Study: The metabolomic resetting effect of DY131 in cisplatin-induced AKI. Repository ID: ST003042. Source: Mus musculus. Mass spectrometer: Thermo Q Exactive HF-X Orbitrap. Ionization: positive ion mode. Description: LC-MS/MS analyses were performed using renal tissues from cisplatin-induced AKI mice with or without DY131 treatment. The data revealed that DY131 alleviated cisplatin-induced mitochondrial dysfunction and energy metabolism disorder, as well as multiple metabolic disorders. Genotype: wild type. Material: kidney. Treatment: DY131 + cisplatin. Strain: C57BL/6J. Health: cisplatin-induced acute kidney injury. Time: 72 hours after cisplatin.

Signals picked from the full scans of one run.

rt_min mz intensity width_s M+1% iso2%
4.27 298.1 3.5e5 53 14 -
4.27 914.5 2.4e5 8 - -
4.27 145.1 1.5e5 23 - -
4.27 157.1 7.8e4 26 - -
4.27 176.1 6.8e4 8 - -
4.27 271.1 6.3e4 8 - -
4.27 256.3 5.2e4 12 - -
4.29 159.0 3.6e5 19 - -
4.29 616.4 3.3e5 14 - -
4.29 268.1 2.4e5 10 - -
4.29 792.6 1.5e5 7 - -
4.29 806.6 1.5e5 12 55 -
4.29 689.4 1.2e5 13 - -
4.29 704.1 1.1e5 10 - -
4.29 758.6 8.7e4 14 60 -
4.29 718.8 6.1e4 14 - -
4.29 1003.6 3.6e4 11 - -
4.29 337.1 1.8e4 9 - -
4.30 631.1 2.8e5 13 - -
4.30 118.1 9.6e4 18 - -
4.30 703.8 7.1e4 5 - -
4.30 593.4 5.2e4 9 - -
4.30 719.1 4.0e4 10 - -
4.30 250.0 2.4e4 8 - -
4.32 645.4 3.2e5 15 - -
4.32 175.0 2.0e5 16 - -
4.32 117.1 6.5e4 7 - -
4.32 230.1 4.3e4 6 - -
4.32 237.2 3.4e4 9 - -
4.34 660.1 2.6e5 13 - -
4.34 674.4 1.6e5 13 - -
4.34 660.4 1.6e5 13 - -
4.34 184.1 1.5e5 7 - -
4.34 488.2 1.2e5 5 19 -
4.34 570.3 1.1e5 4 - -
4.34 150.0 6.7e4 15 - -
4.34 259.1 5.2e4 7 - -
4.35 266.1 1.9e5 5 - -
4.35 162.1 1.7e5 17 - -
4.35 282.0 7.9e4 4 - -
4.35 479.3 7.0e4 5 - -
4.35 981.6 5.7e4 14 - -
4.35 704.4 5.0e4 12 - -
4.35 568.3 4.6e4 4 - -
4.35 183.1 3.7e4 23 - -
4.35 313.1 3.4e4 33 - -
4.37 160.1 3.8e5 5 14 -
4.37 83.1 1.7e5 23 - -
4.37 263.1 8.1e4 8 - -
4.37 215.1 5.3e4 11 - -
4.37 234.0 4.5e4 18 - -
4.37 733.1 4.2e4 10 - -
4.37 105.1 3.8e4 29 - -
4.37 733.8 3.5e4 10 - -
4.37 339.0 3.0e4 13 - -
4.38 303.1 2.5e5 7 - -
4.38 187.1 5.9e4 37 - -
4.38 662.3 5.4e4 4 - -
4.38 544.3 5.1e4 3 - -
4.38 646.3 5.0e4 5 - -
4.38 675.4 4.7e4 16 - -
4.38 262.2 3.8e4 5 - -
4.40 210.1 3.6e5 4 8 9
4.40 638.3 2.0e5 5 38 -
4.40 226.2 1.6e5 10 - -
4.40 174.1 1.4e5 5 - -
4.40 202.1 9.0e4 12 - -
4.40 659.3 6.7e4 5 - -
4.40 690.1 6.4e4 7 - -
4.40 855.5 4.3e4 7 - -
4.40 91.1 4.2e4 8 - -
4.40 236.1 3.1e4 8 - -
4.40 287.2 2.9e4 4 - -
4.40 193.1 2.2e4 12 - -
4.40 1046.6 1.8e4 7 - -
4.41 214.1 3.7e5 5 - -
4.41 258.1 3.4e5 4 - -
4.41 603.3 2.5e5 5 - -
4.41 254.1 1.9e5 6 - -
4.41 643.3 1.4e5 5 27 -
4.41 117.1 7.1e4 10 - -
4.41 522.3 6.8e4 4 - -
4.41 270.1 6.0e4 6 - -
4.41 733.4 5.0e4 14 - -
4.41 747.8 3.1e4 8 - -
4.41 235.1 1.9e4 16 - -
4.43 98.1 6.5e4 47 - -
4.43 878.0 5.4e4 6 - -
4.43 143.1 5.3e4 14 - -
4.43 237.2 5.2e4 6 - -
4.43 620.7 3.8e4 8 - -
4.43 900.5 3.0e4 11 - -
4.43 833.5 3.0e4 7 - -
4.45 196.0 3.9e5 36 8 -
4.45 88.1 1.7e5 17 - -
4.45 159.1 9.6e4 27 - -
4.45 922.0 7.7e4 9 - -
4.45 96.0 6.3e4 45 - -
4.45 151.1 6.2e4 7 - -
4.45 877.5 6.0e4 5 - -
4.45 635.7 3.5e4 12 - -
4.46 337.3 3.4e5 4 21 20
4.46 129.1 2.3e5 11 - -
4.46 85.1 2.1e5 10 - -
4.46 204.1 9.9e4 5 - -
4.46 921.5 9.7e4 8 46 -
4.46 548.3 9.3e4 4 - -
4.46 635.0 8.1e4 6 - -
4.46 256.1 6.8e4 5 - -
4.46 900.0 6.5e4 8 - -
4.46 508.3 6.3e4 4 - -
4.46 173.1 5.1e4 7 - -
4.46 343.1 3.8e4 12 - -
4.46 186.1 3.3e4 24 - -
4.46 856.0 2.6e4 6 - -
4.48 74.1 1.8e5 5 - -
4.48 524.3 1.6e5 7 - -
4.48 304.2 1.5e5 4 - -
4.48 649.7 1.0e5 8 28 -
4.48 943.6 9.7e4 11 75 -
4.48 899.5 9.1e4 7 - -
4.48 234.0 8.9e4 14 - -
4.48 597.3 6.4e4 4 - -
4.48 564.3 2.9e4 5 - -
4.48 164.1 2.3e4 17 - -
4.49 84.1 2.2e5 26 - -
4.49 139.1 2.2e5 7 - -
4.49 190.1 1.6e5 5 - -
4.49 664.7 1.5e5 10 - -
4.49 965.6 1.1e5 9 68 -
4.49 944.1 9.0e4 10 - -
4.49 650.4 8.4e4 12 - -
4.51 313.3 1.1e5 6 - -
4.51 650.1 1.1e5 8 - -
4.51 966.1 1.0e5 9 - -
4.51 541.3 5.4e4 4 34 -
4.51 236.1 3.2e4 15 - -
4.52 498.3 2.8e5 5 30 -
4.52 693.7 2.6e5 11 - -
4.52 679.1 2.1e5 9 23 -
4.52 664.4 1.6e5 12 33 -
4.52 987.6 1.2e5 7 54 -
4.52 679.7 1.2e5 12 - -
4.52 1009.6 1.0e5 11 66 -
4.52 302.1 9.8e4 7 - -
4.54 280.1 2.6e5 7 - -
4.54 988.1 9.7e4 12 28 -
4.54 1010.1 9.4e4 9 37 -
4.54 621.3 9.4e4 4 29 -
4.54 1031.6 8.2e4 9 70 -
4.54 318.1 5.4e4 8 - -
4.54 156.1 3.8e4 42 - -
4.56 694.1 3.0e5 11 - -
4.56 679.4 2.1e5 11 - -
4.56 694.4 1.8e5 11 - -
4.56 665.1 9.3e4 12 - -
4.56 1032.1 9.2e4 11 26 -
4.56 623.3 6.8e4 4 - -
4.56 228.1 2.1e4 11 - -
4.56 421.3 1.8e4 7 - -
4.57 708.4 4.2e5 9 21 -
4.57 708.8 3.6e5 11 - -
4.57 723.8 2.8e5 12 - -
4.57 709.1 2.5e5 9 - -
4.57 694.8 1.0e5 10 - -
4.57 339.3 8.3e4 6 - -
4.57 153.1 5.6e4 10 - -
4.57 484.3 5.0e4 4 - -
4.57 154.0 4.8e4 7 - -
4.57 688.1 4.2e4 13 - -
4.59 738.4 2.8e5 13 - -
4.59 783.0 2.9e4 6 - -
4.59 260.1 2.5e4 11 - -
4.59 601.0 2.2e4 11 - -
4.59 253.1 2.2e4 6 - -
4.60 738.1 3.8e5 13 - -
4.60 737.8 3.7e5 13 38 -
4.60 723.1 3.5e5 14 30 -
4.60 753.1 3.3e5 12 - -
4.60 238.1 7.2e4 5 - -
4.60 183.1 4.7e4 16 - -
4.60 213.1 2.5e4 14 - -
4.60 331.1 1.8e4 13 - -
4.60 227.1 1.4e4 8 - -
4.62 244.1 2.8e5 6 - -
4.62 182.0 1.9e5 24 - -
4.62 753.5 1.6e5 12 - -
4.62 101.1 1.2e5 13 - -
4.62 555.3 1.1e5 3 - -
4.62 313.3 1.0e5 4 - -
4.62 201.0 7.3e4 19 - -
4.62 339.0 6.1e4 11 - -
4.62 717.4 5.1e4 10 - -
4.62 746.8 5.0e4 7 - -
4.62 189.1 3.6e4 5 - -
4.62 203.1 2.9e4 5 - -
4.62 665.7 2.8e4 10 - -
4.62 82.1 1.9e4 20 - -
4.62 375.1 1.2e4 6 - -
4.63 90.1 4.1e5 7 - -
